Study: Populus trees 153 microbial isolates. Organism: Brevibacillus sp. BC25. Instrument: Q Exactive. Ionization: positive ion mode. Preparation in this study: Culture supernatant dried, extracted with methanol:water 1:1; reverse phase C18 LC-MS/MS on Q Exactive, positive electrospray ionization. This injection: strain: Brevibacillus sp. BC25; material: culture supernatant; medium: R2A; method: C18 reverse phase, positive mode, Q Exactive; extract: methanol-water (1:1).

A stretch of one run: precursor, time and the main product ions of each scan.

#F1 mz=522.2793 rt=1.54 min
(522.2785,306) | (504.2712,41) | (487.2610,60) | (486.2568,284) | (468.2459,23) | (460.1715,31) | (450.2352,20) | (438.1892,41) | (403.2384,135) | (402.2353,1000)
(390.2250,20) | (384.2247,56) | (367.1996,22) | (360.2248,183) | (355.1870,46) | (324.1929,26) | (323.1724,21) | (314.1721,47) | (304.1637,58) | (288.1916,44)
(282.1828,45) | (271.1662,28) | (262.1275,103) | (261.1237,386) | (229.1554,26) | (227.1393,282) | (197.1288,22) | (189.0875,20) | (181.1338,20) | (157.0975,30)
(147.0442,58) | (139.0870,21) | (136.0760,33) | (132.0657,23) | (129.1024,57) | (112.0759,20)

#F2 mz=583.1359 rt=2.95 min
(583.1360,66) | (539.1448,51) | (525.2888,21) | (413.0843,118) | (412.0821,1000) | (412.0542,30) | (368.1100,57) | (277.0472,28) | (263.1389,18) | (259.0571,23)
(241.0466,512) | (213.1237,24) | (208.0623,22) | (207.0589,603) | (206.0311,32) | (197.1288,21) | (187.1077,23) | (174.0741,18) | (174.0584,43) | (173.0711,345)
(173.0460,18) | (172.0429,303) | (166.0859,21) | (162.0407,107) | (161.0710,59) | (159.1131,42) | (147.0440,32) | (146.0272,112) | (129.1023,42) | (128.0707,108)
(128.0529,325) | (120.0808,40) | (116.0706,29) | (110.0712,28) | (110.0601,38) | (100.0216,32)

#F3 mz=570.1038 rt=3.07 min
(570.1041,771) | (526.1134,22) | (470.2119,32) | (435.0687,14) | (400.0714,101) | (399.0685,820) | (378.0937,11) | (366.0840,57) | (365.0807,532) | (355.0791,25)
(353.0627,10) | (319.0750,12) | (259.0576,13) | (241.0466,23) | (207.0590,32) | (206.0306,28) | (174.0743,55) | (173.0712,1000) | (173.0465,13) | (172.0429,351)
(162.0407,164) | (161.0712,59) | (146.0272,56) | (129.0563,16) | (128.0530,587) | (116.0708,16) | (100.0217,49)

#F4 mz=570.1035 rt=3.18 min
(570.1042,755) | (400.0719,102) | (399.0685,1000) | (366.0842,37) | (365.0807,395) | (355.0786,45) | (353.0632,11) | (241.0469,24) | (207.0586,19) | (206.0307,54)
(193.0430,20) | (174.0744,35) | (173.0712,597) | (173.0466,24) | (172.0429,484) | (162.0409,45) | (161.0711,39) | (146.0271,40) | (129.0563,11) | (128.0530,255)

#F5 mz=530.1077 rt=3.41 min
(397.1083,67) | (396.1050,403) | (380.1980,23) | (358.0719,17) | (350.0993,25) | (339.1016,20) | (324.0835,29) | (295.0574,17) | (279.1705,25) | (276.0839,241)
(265.0981,18) | (261.0696,98) | (259.0573,192) | (249.0694,22) | (221.1074,17) | (221.0416,39) | (218.0287,23) | (215.1393,16) | (215.0815,43) | (213.0694,19)
(206.0304,43) | (204.0152,55) | (191.0816,67) | (189.0692,18) | (174.0790,17) | (172.0428,461) | (147.0305,26) | (146.0271,1000) | (142.0322,22) | (141.0480,32)
(128.0529,181) | (126.0373,30) | (121.0285,40) | (120.0811,39) | (116.0707,56) | (100.0217,32)

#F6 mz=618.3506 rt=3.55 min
(481.2451,60) | (435.2617,38) | (417.2509,21) | (405.2496,63) | (397.1085,126) | (396.1052,751) | (350.0998,25) | (340.1871,26) | (334.1770,28) | (322.1766,27)
(304.1661,50) | (292.1657,45) | (277.0870,28) | (276.0839,337) | (275.1395,28) | (261.1602,25) | (261.0697,90) | (259.0574,166) | (221.0420,66) | (215.0818,50)
(209.1284,25) | (206.0304,39) | (204.0150,48) | (191.0816,51) | (181.1338,23) | (173.0462,22) | (172.0429,516) | (147.0305,42) | (146.0272,1000) | (141.0482,23)
(128.0530,185) | (126.0373,22) | (121.0286,30) | (120.0810,32) | (116.0709,35) | (100.0217,32)

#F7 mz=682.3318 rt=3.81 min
(682.3317,617) | (664.3212,91) | (651.3088,246) | (650.3055,1000) | (633.2980,36) | (632.2950,126) | (621.3347,155) | (620.3312,662) | (606.3168,29) | (602.3221,46)
(589.3082,127) | (588.3050,509) | (570.2938,44) | (560.3097,45) | (532.2504,35) | (531.2470,210) | (496.2865,26) | (495.2835,138) | (487.2574,50) | (477.2725,27)
(467.2481,51) | (466.2444,334) | (464.2607,103) | (463.2572,618) | (452.2235,30) | (451.2207,196) | (445.2471,46) | (435.2258,127) | (430.1837,26) | (398.1578,35)
(385.2099,70) | (317.1475,55) | (287.1370,41) | (244.1313,27) | (231.1108,33) | (215.0919,70)

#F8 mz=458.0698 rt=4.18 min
(458.0699,383) | (288.0374,81) | (287.0343,1000) | (253.0466,120) | (207.0588,27) | (206.0464,17) | (206.0309,15) | (205.0432,280) | (193.0431,26) | (175.0879,19)
(174.0790,169) | (173.0711,144) | (173.0464,24) | (172.0428,550) | (162.0408,48) | (146.0271,11) | (129.0563,11) | (128.0529,264) | (100.0216,11)

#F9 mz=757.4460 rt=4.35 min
(622.3577,57) | (569.3292,27) | (552.3219,29) | (551.3190,123) | (523.3246,32) | (471.2641,51) | (470.2617,365) | (453.2551,64) | (452.2508,408) | (442.2668,25)
(434.2407,55) | (400.2262,33) | (399.2243,278) | (384.2325,45) | (383.2294,344) | (382.2158,21) | (381.2137,219) | (375.2240,52) | (371.2295,37) | (365.2182,24)
(355.2343,21) | (353.2191,53) | (311.1715,24) | (286.1400,94) | (271.1487,54) | (270.1452,1000) | (268.1295,133) | (258.1450,77) | (242.1500,142) | (201.1236,47)
(199.1078,105) | (189.1235,137) | (187.1080,53) | (171.1131,66) | (159.1129,32) | (143.1179,22)

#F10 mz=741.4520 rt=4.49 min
(554.3353,13) | (553.3342,61) | (535.3236,29) | (472.3132,13) | (455.2694,85) | (454.2664,555) | (437.2603,12) | (436.2566,44) | (426.2714,18) | (426.1866,56)
(384.2328,122) | (383.2293,1000) | (365.2184,21) | (359.2290,23) | (355.2344,85) | (355.1503,34) | (327.2400,24) | (327.2030,14) | (288.1915,20) | (271.1490,53)
(270.1451,766) | (270.1239,13) | (263.1395,15) | (256.1661,29) | (243.1533,15) | (242.1502,124) | (239.1751,13) | (217.1553,14) | (211.1445,21) | (199.1077,68)
(189.1236,109) | (185.1281,21) | (171.1129,68) | (143.1181,47) | (120.0810,15) | (116.0705,17)

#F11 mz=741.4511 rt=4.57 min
(607.3636,16) | (555.3405,28) | (554.3378,73) | (553.3344,21) | (536.3272,27) | (456.2719,188) | (455.2694,644) | (454.2664,403) | (437.2588,61) | (436.2556,34)
(385.2348,250) | (384.2323,1000) | (383.2292,873) | (366.2220,25) | (365.2188,19) | (360.2328,23) | (359.2293,25) | (356.2376,61) | (355.2343,55) | (327.2394,17)
(288.1921,20) | (284.1970,22) | (272.1505,92) | (271.1486,536) | (270.1451,934) | (243.1538,74) | (242.1500,156) | (200.1113,33) | (199.1078,98) | (190.1269,45)
(189.1234,142) | (185.1285,29) | (172.1163,33) | (171.1129,96) | (144.1213,17) | (143.1180,48)

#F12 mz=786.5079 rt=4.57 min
(767.4070,12) | (723.4396,12) | (624.3737,16) | (606.3630,23) | (554.3386,28) | (553.3349,169) | (535.3241,21) | (507.3300,13) | (472.3137,35) | (455.2696,119)
(454.2665,950) | (436.2563,47) | (384.2327,107) | (383.2294,1000) | (365.2189,16) | (359.2293,52) | (355.2346,71) | (327.2399,13) | (288.1925,21) | (284.1974,24)
(271.1490,33) | (270.1452,603) | (256.1657,11) | (242.1503,84) | (199.1078,31) | (189.1235,103) | (185.1285,15) | (171.1131,52) | (143.1180,22)

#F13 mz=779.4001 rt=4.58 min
(779.4050,1000) | (762.3882,81) | (761.3876,424) | (681.3466,19) | (680.3405,84) | (648.4740,20) | (616.3140,38) | (581.2982,35) | (566.0168,22) | (554.1821,22)
(386.2250,24) | (316.1304,23) | (265.1348,19) | (250.8822,20) | (222.9191,18) | (202.9421,20) | (163.8507,17) | (129.1023,20)

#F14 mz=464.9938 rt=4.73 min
(464.9941,57) | (446.9833,21) | (432.0144,16) | (421.0035,36) | (387.0161,15) | (375.0163,20) | (364.9488,22) | (363.9458,213) | (358.9853,21) | (341.0280,15)
(329.9574,13) | (319.9728,12) | (318.9616,104) | (317.9582,1000) | (316.9503,14) | (315.0123,12) | (287.1032,11) | (282.9595,55) | (282.9443,11) | (258.9626,15)
(244.9086,21) | (123.0805,11) | (120.0808,10) | (113.0599,12)

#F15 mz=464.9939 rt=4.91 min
(464.9937,59) | (446.9836,13) | (432.0140,23) | (422.0088,11) | (421.0037,30) | (420.0140,27) | (387.0161,17) | (376.0232,14) | (375.0157,24) | (364.9489,13)
(363.9460,109) | (358.9845,36) | (341.0286,16) | (329.9575,11) | (327.0123,12) | (319.9723,12) | (318.9619,99) | (317.9582,1000) | (316.9500,18) | (305.0042,11)
(282.9600,57) | (258.9626,16) | (244.9088,11) | (172.0428,17) | (146.0272,12) | (123.0804,14) | (115.0754,14) | (113.0595,11)

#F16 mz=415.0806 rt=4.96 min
(415.0812,226) | (397.0705,146) | (396.0672,317) | (370.0878,107) | (281.0580,153) | (280.0457,146) | (279.0420,526) | (278.0501,139) | (277.0468,314) | (221.0746,121)
(209.0548,242) | (208.0625,138) | (208.0264,181) | (207.0590,483) | (206.0306,87) | (192.0281,226) | (191.0475,131) | (191.0356,119) | (190.0323,421) | (189.0516,91)
(180.0281,82) | (178.0323,159) | (174.0388,456) | (173.0463,210) | (172.0429,1000) | (171.0589,121) | (164.0366,119) | (161.0712,223) | (160.0053,314) | (158.0096,202)
(148.0230,218) | (146.0272,489) | (128.0530,103) | (112.0217,121) | (111.0918,114) | (102.0373,81)

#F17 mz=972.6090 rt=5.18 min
(820.4913,50) | (739.4341,50) | (721.4262,109) | (641.3695,44) | (640.3667,211) | (623.3618,51) | (622.3563,281) | (569.3301,222) | (554.3382,42) | (553.3351,327)
(551.3164,91) | (523.3245,49) | (502.3249,63) | (486.3290,65) | (471.2630,81) | (470.2617,681) | (456.2818,41) | (455.2697,115) | (454.2667,1000) | (452.2506,138)
(399.2247,337) | (385.2448,43) | (384.2321,76) | (383.2294,755) | (381.2134,221) | (369.2493,79) | (353.2189,45) | (341.2186,50) | (339.2032,49) | (286.1404,78)
(270.1813,87) | (270.1454,424) | (268.1658,45) | (268.1296,86) | (217.1551,138) | (171.1136,42)

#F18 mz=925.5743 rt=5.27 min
(709.4239,13) | (691.4153,11) | (611.3594,27) | (610.3563,168) | (592.3452,44) | (557.3662,13) | (540.3228,41) | (539.3190,376) | (521.3091,14) | (486.3280,31)
(454.2660,21) | (441.2541,90) | (440.2817,29) | (440.2508,1000) | (422.2405,22) | (387.2599,14) | (383.2287,26) | (370.2175,58) | (369.2507,36) | (369.2136,680)
(341.2528,28) | (341.2188,122) | (316.2236,11) | (313.2233,21) | (270.1813,63) | (270.1451,14) | (257.1333,10) | (256.1295,252) | (242.1495,24) | (225.1597,21)
(217.1548,62) | (199.1445,12) | (199.1080,26) | (171.1494,12) | (171.1130,36) | (143.1179,17)

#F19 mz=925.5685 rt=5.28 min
(850.1035,16) | (800.7150,18) | (611.3580,22) | (610.3568,184) | (592.3454,47) | (540.3225,34) | (539.3194,354) | (521.3088,20) | (486.3277,28) | (454.2677,23)
(441.2533,85) | (440.2819,26) | (440.2509,1000) | (440.2198,22) | (422.2397,22) | (383.2281,40) | (370.2167,34) | (369.2501,46) | (369.2139,583) | (360.0452,15)
(341.2556,19) | (341.2184,101) | (336.8672,17) | (313.2229,20) | (279.0756,15) | (270.1812,34) | (270.1453,24) | (258.9099,15) | (256.1295,205) | (217.1547,31)
(199.1441,38) | (199.1077,21) | (171.1495,16) | (171.1130,20) | (143.9905,16)

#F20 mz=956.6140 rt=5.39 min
(723.4406,32) | (705.4301,24) | (670.4506,13) | (625.3748,36) | (624.3719,220) | (606.3615,41) | (557.3664,32) | (554.3376,61) | (553.3348,447) | (535.3243,26)
(525.3395,14) | (486.3292,55) | (455.2695,110) | (454.2665,1000) | (440.2874,42) | (436.2558,27) | (412.2922,13) | (387.2603,29) | (384.2326,60) | (383.2293,733)
(369.2500,58) | (355.2343,50) | (341.2542,25) | (341.2188,64) | (316.2233,18) | (313.2237,25) | (284.1974,12) | (271.1489,16) | (270.1813,60) | (270.1451,329)
(242.1501,51) | (225.1600,14) | (217.1550,61) | (199.1443,19) | (199.1078,18) | (171.1130,26)

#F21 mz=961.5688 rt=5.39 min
(961.5699,1000) | (943.5566,15) | (863.5042,23) | (862.5015,103) | (844.4917,10) | (816.4954,13) | (763.4246,7) | (106.9523,13)

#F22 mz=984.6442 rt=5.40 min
(804.4993,13) | (723.4416,38) | (705.4293,20) | (625.3755,45) | (624.3720,264) | (606.3625,46) | (557.3658,33) | (554.3386,78) | (553.3348,485) | (535.3252,24)
(525.3412,16) | (486.3293,52) | (455.2693,131) | (454.2665,1000) | (440.2865,46) | (436.2558,24) | (412.2926,13) | (387.2604,36) | (384.2326,64) | (383.2293,739)
(369.2501,53) | (355.2344,55) | (341.2540,22) | (341.2189,59) | (316.2238,22) | (313.2238,20) | (271.1489,15) | (270.1814,65) | (270.1451,304) | (242.1504,52)
(225.1598,13) | (217.1551,58) | (199.1440,16) | (199.1077,21) | (171.1128,24) | (143.1178,13)

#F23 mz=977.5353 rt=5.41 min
(977.5410,1000) | (966.5120,21) | (960.5279,75) | (959.5253,227) | (920.8549,27) | (879.4809,30) | (878.4804,53) | (639.0448,24) | (466.6814,21) | (458.5602,21)
(441.2567,25)

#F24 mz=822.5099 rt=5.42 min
(805.2784,57) | (652.1017,53) | (624.3707,131) | (618.1201,73) | (606.3651,70) | (553.3344,347) | (495.5445,58) | (455.2688,143) | (454.2664,971) | (384.2323,85)
(383.2293,1000) | (355.2339,94) | (334.9247,50) | (320.1729,55) | (313.2252,55) | (271.1484,81) | (270.1452,760) | (242.1506,88) | (173.0712,69) | (172.0431,47)
(113.0596,41)

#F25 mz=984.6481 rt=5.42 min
(976.1469,28) | (887.1605,29) | (787.1882,30) | (723.4396,37) | (672.3912,29) | (655.1304,31) | (629.5119,28) | (625.3735,36) | (624.3713,223) | (554.3393,70)
(553.3732,53) | (553.3344,503) | (545.0855,28) | (486.3292,70) | (455.2678,96) | (454.2991,40) | (454.2666,1000) | (440.2873,48) | (387.1941,31) | (384.2335,76)
(383.2295,736) | (373.3320,31) | (369.2474,53) | (361.0164,30) | (355.2336,56) | (341.2562,27) | (341.2182,37) | (270.1818,38) | (270.1453,299) | (270.0682,28)
(242.1500,49) | (217.1550,60) | (153.0037,30) | (118.9654,27) | (102.0313,28)

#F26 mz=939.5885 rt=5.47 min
(705.4315,15) | (625.3742,30) | (624.3719,171) | (606.3627,58) | (554.3375,41) | (553.3690,14) | (553.3351,380) | (535.3233,36) | (486.3295,38) | (455.2691,95)
(454.2902,24) | (454.2666,1000) | (440.2878,41) | (436.2556,35) | (387.2606,22) | (384.2326,69) | (383.2548,25) | (383.2295,893) | (383.2042,21) | (369.2501,35)
(355.2345,51) | (341.2551,24) | (341.2191,55) | (316.2234,19) | (313.2242,18) | (284.1971,26) | (271.1484,21) | (270.1811,59) | (270.1452,509) | (242.1502,80)
(225.1600,33) | (217.1551,61) | (199.1445,20) | (199.1081,30) | (171.1130,34) | (143.1182,19)

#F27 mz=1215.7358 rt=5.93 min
(723.4402,63) | (705.4294,34) | (663.4084,42) | (625.3745,37) | (624.3719,282) | (606.3617,50) | (592.3712,45) | (554.3379,56) | (553.3347,477) | (535.3242,28)
(532.3134,32) | (493.3025,30) | (468.3186,28) | (461.2758,25) | (455.2695,88) | (454.2950,25) | (454.2664,1000) | (440.2874,56) | (436.2558,28) | (394.2340,42)
(384.2325,51) | (383.2292,708) | (369.2500,122) | (355.2341,53) | (341.2547,53) | (341.2190,58) | (298.2126,34) | (295.1656,111) | (270.1814,140) | (270.1451,333)
(263.1392,50) | (242.1501,49) | (225.1601,25) | (199.1442,47) | (171.1129,33) | (136.0757,29)

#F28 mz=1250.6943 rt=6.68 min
(1250.6926,1000) | (1233.6665,204) | (1232.6772,109) | (1223.6974,94) | (1220.9418,78) | (1187.7013,72) | (1103.6255,70) | (1102.1697,82) | (1020.1835,82) | (990.5391,79)
(865.3148,66) | (859.4305,64) | (472.2570,95) | (448.7509,64) | (391.9874,71) | (271.2408,59) | (232.0210,58) | (211.1444,69) | (190.0985,57) | (183.1490,90)
(178.9262,57) | (120.0808,79)

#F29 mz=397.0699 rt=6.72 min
(397.0702,599) | (351.0820,31) | (350.0783,78) | (349.0884,17) | (348.0838,45) | (277.0300,17) | (243.0422,10) | (227.0193,10) | (226.0157,48) | (225.0234,11)
(224.0200,24) | (178.0321,15) | (174.0579,58) | (173.0546,480) | (172.0623,193) | (171.0588,1000) | (126.0743,47) | (125.0710,295) | (124.0630,12) | (100.0216,27)

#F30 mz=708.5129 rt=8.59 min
(664.4568,40) | (663.4546,148) | (608.3950,160) | (607.3917,620) | (568.5018,19) | (567.4993,26) | (552.3329,172) | (551.3289,1000) | (540.2955,15) | (496.2701,115)
(495.2664,626) | (439.2025,47) | (413.3341,12) | (401.2483,13) | (395.3284,14) | (363.1008,14) | (357.1460,12) | (354.7713,11) | (292.3339,11) | (283.1141,14)
(247.0811,15) | (239.2366,14) | (224.8666,12) | (209.0787,13) | (179.1055,15) | (133.1101,11) | (131.0816,17) | (127.0753,12) | (123.1167,14) | (123.0804,28)
(123.0417,15) | (115.0866,15) | (109.0649,15)

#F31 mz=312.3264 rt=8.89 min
(312.3266,1000) | (285.9388,32) | (266.2480,32) | (260.1951,37) | (255.1205,115) | (203.1707,38) | (195.0997,63) | (183.0629,149) | (181.0837,214) | (173.9833,30)
(166.9670,36) | (138.0652,55) | (137.0575,56) | (123.0417,122) | (113.0598,33)
